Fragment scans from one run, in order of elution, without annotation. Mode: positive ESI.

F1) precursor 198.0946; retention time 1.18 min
<masses>93.999 98.029 111.057 120.054 125.050 129.061 136.089 145.076 153.089 153.115 166.025 170.104 174.953 180.036 180.085 187.036 194.103 198.098</masses>
<heights>60 82 69 66 153 72 101 61 131 60 101 71 117 88 192 69 65 999</heights>

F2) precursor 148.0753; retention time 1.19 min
<masses>84.014 101.035 102.026 112.059 113.032 114.039 117.068 123.989 125.003 126.040 127.043 131.975 133.938 133.986 140.057 148.075</masses>
<heights>59 81 125 40 427 93 98 184 54 93 42 42 69 86 402 999</heights>

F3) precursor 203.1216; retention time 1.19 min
<masses>84.050 86.067 87.069 110.045 120.058 130.976 132.078 133.080 153.994 157.111 158.019 169.063 171.040 175.115 185.108 187.024 188.057 203.123</masses>
<heights>87 441 53 41 79 41 999 43 45 300 52 47 60 55 51 51 83 517</heights>

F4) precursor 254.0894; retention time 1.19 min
<masses>82.991 112.015 121.999 144.994 153.058 154.027 162.886 180.998 187.011 198.005 198.897 208.024 222.107 224.046 227.159 236.073 244.107 254.089</masses>
<heights>146 119 398 173 171 579 114 130 119 114 116 122 133 160 198 119 138 999</heights>

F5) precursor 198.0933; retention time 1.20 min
<masses>93.987 107.019 109.075 111.032 111.051 114.037 134.012 138.998 152.092 154.065 165.042 174.950 175.096 176.967 179.028 179.060 180.091 198.095</masses>
<heights>72 69 65 60 65 66 60 72 120 74 99 144 62 83 62 74 243 999</heights>

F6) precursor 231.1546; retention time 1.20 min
<masses>86.067 87.014 87.070 101.035 102.084 116.045 117.048 132.078 140.084 150.009 181.010 185.145 197.079 199.022 209.951 213.143 220.046 231.155</masses>
<heights>255 66 108 90 95 431 690 341 135 86 86 91 96 81 86 167 69 999</heights>

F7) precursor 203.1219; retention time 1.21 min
<masses>86.066 118.033 120.055 128.924 130.063 132.078 132.981 133.079 157.110 160.944 173.966 177.037 184.050 184.110 185.115 189.007 199.985 203.122</masses>
<heights>380 57 93 47 44 999 57 48 543 55 50 67 47 45 48 64 58 503</heights>

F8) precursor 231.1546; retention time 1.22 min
<masses>86.066 87.069 102.010 112.967 116.043 118.048 131.022 132.076 133.083 142.083 171.134 177.039 185.144 213.051 213.150 214.082 227.966 231.156</masses>
<heights>313 132 54 51 142 116 57 194 68 53 63 53 94 57 88 90 53 999</heights>

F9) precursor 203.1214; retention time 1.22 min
<masses>86.065 120.051 132.078 149.924 150.023 157.110 165.972 179.051 183.006 185.114 186.944 203.123</masses>
<heights>287 43 999 66 51 140 42 51 48 97 52 457</heights>

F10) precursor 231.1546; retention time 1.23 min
<masses>86.066 114.029 116.043 117.050 123.017 132.079 146.048 149.036 175.063 185.145 189.075 191.032 203.026 207.057 211.011 218.142 229.144 231.154</masses>
<heights>114 31 120 83 41 158 50 30 31 90 40 34 59 29 38 31 55 999</heights>

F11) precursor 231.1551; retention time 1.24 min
<masses>84.057 86.067 87.069 110.951 116.045 117.048 132.077 133.049 133.078 184.056 185.103 185.146 189.993 203.158 212.108 222.044 229.143 231.154</masses>
<heights>22 159 38 24 92 54 116 32 22 26 21 119 21 30 38 31 21 999</heights>

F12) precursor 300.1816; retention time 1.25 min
<masses>86.062 114.040 141.077 169.074 174.071 179.101 210.990 212.996 225.007 229.138 230.134 231.152 237.105 254.111 255.157 293.020 298.102 300.177</masses>
<heights>129 193 175 389 117 110 117 138 115 999 134 117 115 127 131 122 152 424</heights>

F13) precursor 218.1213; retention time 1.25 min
<masses>86.064 128.025 145.052 152.049 154.099 172.113 173.008 173.121 177.063 182.096 195.069 199.110 200.115 200.133 201.109 209.077 211.087 218.123</masses>
<heights>139 126 117 152 768 999 123 174 130 199 130 120 152 130 130 152 168 525</heights>

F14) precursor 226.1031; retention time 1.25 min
<masses>81.996 116.044 126.028 127.017 140.058 158.963 165.081 177.031 179.084 181.086 183.131 186.938 202.003 207.052 208.090 209.095 209.969 226.101</masses>
<heights>70 57 115 57 128 60 82 61 58 79 75 77 65 109 370 118 61 999</heights>

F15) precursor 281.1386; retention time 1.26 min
<masses>84.927 89.032 101.033 118.059 135.054 155.952 156.081 162.017 164.072 171.051 221.113 244.073 258.916 261.030 262.088 265.090 279.159 281.137</masses>
<heights>304 382 304 625 417 321 330 348 495 408 321 573 330 530 782 400 452 999</heights>

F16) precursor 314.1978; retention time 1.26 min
<masses>114.045 116.045 120.064 152.036 163.029 172.064 214.057 228.065 254.087 255.103 266.909 268.193 269.190 285.108 287.058 298.118 312.147 314.202</masses>
<heights>170 472 162 145 187 223 145 142 477 140 148 165 271 142 131 181 212 999</heights>

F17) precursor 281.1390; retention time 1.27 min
<masses>135.090 136.050 152.050 163.063 165.033 173.046 180.092 182.062 183.104 193.072 193.990 213.042 221.010 235.128 249.063 255.940 272.136 279.119</masses>
<heights>311 688 405 470 695 434 326 999 536 413 311 398 326 463 319 377 319 377</heights>

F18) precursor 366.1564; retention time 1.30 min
<masses>83.015 114.029 142.024 170.026 174.074 194.077 204.123 236.157 249.106 277.168 303.121 320.148 338.048 347.125 349.148 359.129 364.173 366.160</masses>
<heights>152 357 250 190 168 152 237 133 152 136 215 243 155 142 155 133 205 999</heights>

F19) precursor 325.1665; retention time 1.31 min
<masses>85.054 126.047 140.957 150.001 182.059 211.134 213.103 221.054 225.110 227.132 265.102 291.096 298.851 308.108 316.010 323.155 323.186 325.164</masses>
<heights>76 110 73 76 122 77 122 93 140 103 90 99 74 159 84 147 82 999</heights>

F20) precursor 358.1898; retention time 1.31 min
<masses>84.015 85.011 132.076 139.975 147.056 156.998 181.081 209.077 211.086 217.104 256.083 297.729 314.981 322.166 340.181 341.173 356.186 358.192</masses>
<heights>233 126 999 141 141 141 504 776 182 124 143 136 124 138 347 238 260 274</heights>

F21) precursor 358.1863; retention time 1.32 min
<masses>86.067 110.042 130.063 132.079 144.116 161.006 181.080 209.077 210.086 217.110 229.139 297.026 337.105 339.200 340.181 341.176 356.186 358.189</masses>
<heights>190 117 173 671 176 119 424 999 132 136 184 184 123 180 247 159 232 130</heights>

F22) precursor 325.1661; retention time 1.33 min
<masses>125.047 130.061 150.073 182.038 187.049 201.047 225.109 235.048 236.080 258.096 281.145 285.058 287.167 316.659 323.085 323.128 323.158 325.166</masses>
<heights>78 62 45 47 50 44 460 49 48 44 46 52 50 74 64 52 70 999</heights>

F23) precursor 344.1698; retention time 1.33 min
<masses>97.071 126.030 162.032 179.054 186.992 209.075 213.107 224.060 229.141 237.999 239.124 251.055 277.048 302.035 312.111 323.384 329.119 342.127</masses>
<heights>449 319 398 355 471 326 319 319 999 347 319 319 333 376 347 347 391 340</heights>

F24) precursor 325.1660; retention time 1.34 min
<masses>101.033 116.047 125.044 175.056 211.123 225.107 227.054 260.081 264.146 278.023 280.924 299.132 305.104 310.110 317.180 323.126 323.154 325.165</masses>
<heights>104 74 110 60 97 278 60 74 59 66 75 62 76 60 101 102 130 999</heights>

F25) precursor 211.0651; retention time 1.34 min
<masses>84.929 84.997 96.016 99.014 120.050 125.943 127.037 130.974 133.052 151.013 151.061 152.054 154.038 172.030 188.000 192.088 196.045 211.066</masses>
<heights>79 65 208 71 76 66 81 79 66 66 76 96 172 78 74 89 165 999</heights>

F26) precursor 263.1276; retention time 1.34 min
<masses>84.050 86.066 120.055 141.013 148.051 163.073 194.054 216.974 217.033 218.078 218.098 229.140 231.032 239.009 245.025 246.026 246.078 260.183</masses>
<heights>466 999 716 304 419 635 297 304 304 513 439 277 284 344 311 331 344 277</heights>

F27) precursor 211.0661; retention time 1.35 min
<masses>84.929 96.015 120.055 125.962 126.039 140.060 142.021 154.037 157.017 158.092 164.002 164.922 174.042 175.945 187.024 190.088 196.041 211.065</masses>
<heights>72 94 78 105 46 67 40 98 40 42 51 40 53 40 48 40 47 999</heights>

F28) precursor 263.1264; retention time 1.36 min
<masses>86.067 87.071 130.027 136.898 143.096 146.985 176.050 197.007 204.047 215.990 218.941 226.035 231.062 232.068 232.119 236.098 242.074 263.129</masses>
<heights>392 63 61 56 56 57 109 59 60 56 57 58 118 92 71 89 57 999</heights>

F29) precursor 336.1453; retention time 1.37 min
<masses>148.066 170.065 193.866 202.114 212.098 246.106 247.112 254.116 258.110 276.121 277.124 278.125 300.118 309.013 313.037 318.131 334.120 336.148</masses>
<heights>65 55 60 67 72 126 69 81 173 999 190 107 196 54 65 286 73 611</heights>

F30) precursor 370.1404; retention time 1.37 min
<masses>96.999 121.077 152.049 162.967 166.066 187.088 190.070 206.059 208.081 209.092 226.093 227.102 252.078 254.030 304.117 308.151 309.209 324.127</masses>
<heights>205 214 209 205 400 457 357 233 999 219 666 238 262 209 314 419 224 276</heights>

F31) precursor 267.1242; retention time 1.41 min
<masses>90.027 96.016 103.013 111.052 118.059 119.021 136.052 148.988 150.040 151.053 152.061 168.043 180.039 214.887 234.102 249.108 265.071 267.127</masses>
<heights>92 88 77 59 123 59 305 105 96 384 127 72 67 60 61 67 69 999</heights>

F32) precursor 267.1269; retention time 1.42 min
<masses>96.017 101.033 118.059 124.065 132.061 136.052 151.053 152.057 157.065 162.072 209.081 213.014 213.089 214.074 226.249 227.098 245.075 267.130</masses>
<heights>178 107 147 73 65 91 342 77 83 95 90 64 65 72 73 72 65 999</heights>

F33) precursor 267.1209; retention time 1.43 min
<masses>118.059 145.036 150.047 151.054 156.935 159.074 166.096 200.071 204.087 210.103 210.860 220.114 221.124 240.116 241.842 250.065 250.134 260.104</masses>
<heights>308 136 166 999 116 216 194 125 178 122 116 158 125 205 122 133 116 141</heights>

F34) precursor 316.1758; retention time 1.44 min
<masses>81.000 84.051 116.047 120.043 136.053 141.043 157.076 185.071 215.130 229.141 230.146 233.041 245.067 269.147 282.091 303.107 314.204 316.180</masses>
<heights>161 197 394 187 220 168 683 894 437 927 181 191 191 168 168 191 440 999</heights>

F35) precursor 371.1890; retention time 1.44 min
<masses>86.067 140.043 147.068 181.091 192.111 197.086 199.165 208.080 226.095 271.128 273.122 307.115 311.157 327.107 330.092 360.002 369.133 369.163</masses>
<heights>891 524 350 458 416 483 783 999 524 475 425 375 441 416 391 366 466 416</heights>

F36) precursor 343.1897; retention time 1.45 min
<masses>84.053 86.067 127.866 136.062 156.053 166.053 167.009 184.154 219.107 229.138 231.078 243.069 300.147 309.135 326.095 328.158 341.182 343.192</masses>
<heights>281 247 251 185 155 199 148 161 155 192 165 148 168 714 168 213 254 999</heights>

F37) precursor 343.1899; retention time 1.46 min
<masses>116.043 126.072 191.059 212.089 220.110 229.139 267.121 284.121 299.147 309.138 310.143 325.125 325.178 326.158 326.180 341.169 341.202 343.190</masses>
<heights>203 118 130 264 118 512 375 132 184 173 237 150 171 225 280 244 123 999</heights>

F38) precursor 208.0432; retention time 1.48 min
<masses>77.007 84.013 112.017 116.024 119.023 120.054 133.022 144.019 148.020 152.042 153.004 162.034 163.020 163.039 171.961 189.015 197.038 208.043</masses>
<heights>75 65 67 67 121 62 101 84 85 96 69 999 64 104 74 77 64 950</heights>

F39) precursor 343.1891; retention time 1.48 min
<masses>125.046 155.061 161.076 166.066 200.125 211.131 229.139 267.074 280.927 281.134 309.135 310.143 321.050 322.110 325.183 326.156 331.104 343.191</masses>
<heights>236 226 172 169 165 216 594 165 172 192 415 236 219 169 267 567 226 999</heights>

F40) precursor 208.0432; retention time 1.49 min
<masses>125.961 136.052 144.022 148.016 162.034 163.038 208.043</masses>
<heights>80 79 139 42 999 90 723</heights>

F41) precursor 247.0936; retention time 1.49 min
<masses>96.017 114.006 118.990 130.041 144.058 146.035 156.058 157.065 159.031 168.062 170.054 174.074 202.075 202.998 222.038 223.111 230.064 247.093</masses>
<heights>142 126 142 226 236 149 999 133 155 129 136 275 333 152 184 133 394 501</heights>

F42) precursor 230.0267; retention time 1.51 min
<masses>84.927 86.068 116.045 127.015 139.026 145.988 147.089 153.039 166.031 167.059 172.993 183.046 188.051 207.038 208.108 211.199 214.094 230.027</masses>
<heights>43 40 83 53 39 59 42 66 88 46 47 45 46 55 48 52 51 999</heights>

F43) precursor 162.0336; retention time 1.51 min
<masses>91.025 101.032 105.004 116.025 118.886 133.030 134.044 138.018 139.010 139.068 139.958 140.012 144.024 145.022 149.112 152.057 157.017 162.034</masses>
<heights>57 55 48 105 46 62 86 58 77 149 55 69 416 57 46 36 72 999</heights>

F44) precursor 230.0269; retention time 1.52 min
<masses>86.067 87.067 114.038 116.040 121.982 129.078 130.063 132.082 146.036 165.135 170.005 186.076 186.131 188.062 201.057 207.033 218.037 230.028</masses>
<heights>53 24 40 27 41 24 25 28 27 25 25 39 37 33 23 45 30 999</heights>

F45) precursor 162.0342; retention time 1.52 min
<masses>99.940 100.976 109.845 116.024 117.043 117.934 126.004 130.975 134.036 135.037 136.028 139.012 144.020 145.026 148.013 149.023 160.051 162.034</masses>
<heights>17 43 30 106 35 25 28 42 69 19 42 35 103 42 46 72 25 999</heights>

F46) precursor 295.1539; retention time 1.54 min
<masses>86.066 120.054 132.076 136.052 137.054 162.032 211.096 249.142 293.156 295.156</masses>
<heights>57 44 76 999 122 40 43 49 52 304</heights>

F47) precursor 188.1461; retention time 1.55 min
<masses>84.050 84.933 101.032 114.068 117.908 137.940 141.932 144.943 162.037 163.917 164.009 164.095 165.009 165.033 170.040 170.136 173.066 188.145</masses>
<heights>140 86 55 72 75 69 121 68 145 189 90 60 71 71 118 201 55 999</heights>

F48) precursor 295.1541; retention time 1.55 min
<masses>119.023 120.054 132.079 136.052 137.056 249.145 278.126 293.146 295.154</masses>
<heights>59 86 42 999 157 53 74 42 349</heights>

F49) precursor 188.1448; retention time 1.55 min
<masses>83.019 101.033 112.968 113.936 125.037 125.940 130.979 138.981 145.903 151.014 151.031 152.941 163.917 170.045 171.079 178.113 181.928 188.145</masses>
<heights>36 111 34 35 29 39 43 33 33 37 40 51 64 110 36 42 30 999</heights>

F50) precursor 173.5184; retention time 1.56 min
<masses>87.982 109.986 116.946 121.991 131.979 133.036 140.012 149.021 149.994 153.935 156.083 160.994 161.037 162.013 167.051 168.013 169.996 171.003</masses>
<heights>106 138 121 166 999 103 123 132 565 103 287 169 103 528 112 181 212 138</heights>

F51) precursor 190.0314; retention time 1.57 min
<masses>80.913 84.062 86.069 88.920 91.023 116.028 130.975 134.030 139.025 143.046 148.018 149.054 162.033 163.037 164.050 166.027 173.061 188.148</masses>
<heights>58 81 61 55 52 78 86 72 64 52 82 64 999 102 167 71 69 119</heights>

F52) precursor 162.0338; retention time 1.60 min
<masses>116.023 117.027 133.029 134.036 135.040 144.022 145.024 148.011 162.034</masses>
<heights>159 8 8 77 10 157 21 7 999</heights>

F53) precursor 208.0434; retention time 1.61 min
<masses>144.021 162.034 163.037 190.031 208.044</masses>
<heights>75 999 89 285 209</heights>

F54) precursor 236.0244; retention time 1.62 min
<masses>123.020 135.057 162.033 163.036 171.986 173.026 174.004 182.064 184.992 190.032 199.968 202.001 204.063 208.038 217.995 220.010 227.207 236.024</masses>
<heights>94 80 999 102 119 77 155 98 87 89 71 331 68 87 87 155 89 740</heights>

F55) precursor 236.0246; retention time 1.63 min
<masses>116.024 144.023 148.014 153.078 156.924 162.034 163.033 174.006 180.057 183.989 192.017 199.984 202.002 202.999 208.046 220.015 221.005 236.024</masses>
<heights>64 136 55 55 50 999 87 85 51 76 70 101 156 79 114 74 97 486</heights>

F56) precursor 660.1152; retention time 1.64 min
<masses>162.036 174.003 183.987 199.987 200.988 202.001 203.002 208.043 245.992 246.995 264.005 282.017 453.054 454.058 455.055 471.068 472.077</masses>
<heights>52 45 56 43 41 81 43 112 347 60 330 168 999 239 70 144 50</heights>

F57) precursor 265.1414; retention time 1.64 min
<masses>104.026 118.059 120.055 121.060 202.000 219.131 265.142</masses>
<heights>49 47 999 55 46 57 422</heights>

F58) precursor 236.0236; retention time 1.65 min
<masses>87.072 114.039 116.021 136.059 146.049 162.034 163.038 180.045 181.046 190.032 194.029 199.980 202.005 204.053 205.085 208.044 213.026 236.023</masses>
<heights>88 86 86 109 94 999 154 82 86 140 84 115 265 142 82 248 90 925</heights>

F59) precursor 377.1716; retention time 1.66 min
<masses>84.051 131.029 136.051 160.098 161.052 162.034 180.983 190.057 198.101 215.038 247.133 251.125 254.065 265.046 341.174 375.113 375.219 377.170</masses>
<heights>75 51 156 53 54 88 60 51 55 55 79 55 49 76 53 79 78 999</heights>

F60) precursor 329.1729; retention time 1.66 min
<masses>162.035 163.034 179.075 183.077 187.126 190.032 199.088 201.996 208.042 210.092 229.140 245.992 264.003 282.013 311.104 312.112 327.172 329.175</masses>
<heights>320 49 67 51 62 77 47 81 167 53 315 83 93 65 50 93 57 999</heights>

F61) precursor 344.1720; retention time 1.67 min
<masses>86.066 114.039 167.062 185.074 207.105 213.079 256.042 267.075 302.087 309.135 320.058 325.175 326.156 336.182 336.206 342.130 342.182 344.172</masses>
<heights>193 270 999 346 153 181 156 147 169 175 169 193 310 178 153 184 254 463</heights>

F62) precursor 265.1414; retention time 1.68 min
<masses>118.059 120.055 121.059 219.132 265.142</masses>
<heights>62 999 106 74 572</heights>

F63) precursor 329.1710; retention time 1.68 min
<masses>84.049 126.029 130.060 154.045 167.063 176.057 187.131 199.090 201.103 208.037 225.083 229.137 250.032 261.112 279.720 283.169 309.082 329.173</masses>
<heights>132 49 43 42 91 56 54 66 42 44 67 178 53 58 45 60 69 999</heights>

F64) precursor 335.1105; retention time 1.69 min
<masses>84.052 130.043 146.078 148.052 195.060 217.120 225.081 233.081 258.116 275.085 287.055 301.046 302.075 304.061 318.140 333.133 333.202 335.113</masses>
<heights>123 172 111 134 121 144 137 160 134 179 123 114 123 125 146 127 134 999</heights>

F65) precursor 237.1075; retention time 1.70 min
<masses>84.051 120.054 130.039 134.033 136.050 147.088 152.046 156.023 166.068 167.925 169.074 177.992 192.046 196.045 215.113 216.032 219.094 237.108</masses>
<heights>287 535 147 303 188 123 279 123 999 120 197 123 218 180 131 131 172 287</heights>

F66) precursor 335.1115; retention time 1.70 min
<masses>76.938 86.067 110.044 134.066 143.049 148.063 198.071 202.066 241.029 264.105 275.142 287.066 295.113 312.046 333.092 333.119 333.194 335.111</masses>
<heights>79 97 79 100 90 79 95 91 91 102 91 81 81 86 93 147 114 999</heights>

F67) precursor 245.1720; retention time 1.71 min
<masses>86.065 87.071 100.978 104.050 130.075 132.076 147.092 162.030 168.005 172.118 178.119 181.040 183.030 185.072 186.070 199.166 214.069 245.172</masses>
<heights>999 129 80 102 129 119 138 83 82 89 89 87 91 97 89 85 148 605</heights>

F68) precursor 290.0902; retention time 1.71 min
<masses>86.068 108.016 120.054 123.020 144.118 151.049 165.032 183.050 198.035 209.082 212.053 230.061 238.051 272.081 273.088 274.121 288.110 290.090</masses>
<heights>65 114 86 58 52 52 64 67 68 62 55 79 63 158 70 59 79 999</heights>

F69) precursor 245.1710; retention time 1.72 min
<masses>84.050 86.066 87.070 116.045 129.076 130.067 132.078 147.078 149.084 182.134 191.039 199.160 214.067 229.096 245.172</masses>
<heights>90 999 125 55 104 45 54 47 68 47 44 79 112 43 706</heights>

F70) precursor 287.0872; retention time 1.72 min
<masses>84.051 86.066 118.063 121.999 141.083 172.049 181.010 187.059 220.912 225.887 239.124 248.062 263.150 270.057 272.079 279.908 285.142 287.091</masses>
<heights>148 96 74 77 74 72 81 80 87 72 69 71 78 91 190 75 142 999</heights>

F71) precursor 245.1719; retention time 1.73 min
<masses>86.067 87.069 132.078 199.162 214.069 229.093 245.172</masses>
<heights>999 67 75 62 56 79 319</heights>

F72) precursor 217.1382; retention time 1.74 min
<masses>86.066 106.969 138.035 144.057 155.200 158.973 161.070 164.027 170.021 170.097 171.100 171.969 178.085 193.068 194.042 199.940 204.975 217.138</masses>
<heights>999 70 96 111 75 75 70 183 74 116 106 78 77 78 80 72 77 301</heights>

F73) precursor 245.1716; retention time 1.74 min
<masses>84.049 86.066 87.069 199.163 229.093 245.172</masses>
<heights>41 999 48 47 41 516</heights>

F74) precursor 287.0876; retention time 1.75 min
<masses>86.066 108.017 116.045 152.118 160.092 199.010 217.024 218.036 230.063 235.037 240.899 242.101 244.067 270.062 275.047 285.112 285.148 287.088</masses>
<heights>256 78 83 79 64 118 110 83 127 63 65 132 67 107 67 70 122 999</heights>

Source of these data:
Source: Homo sapiens
MS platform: maXis
Treatment: storage in 95% ethanol
Material: feces on swab
Project: 20200205 FecalKit LCMS Evaluation
Tags: fecal, swabs
Accession: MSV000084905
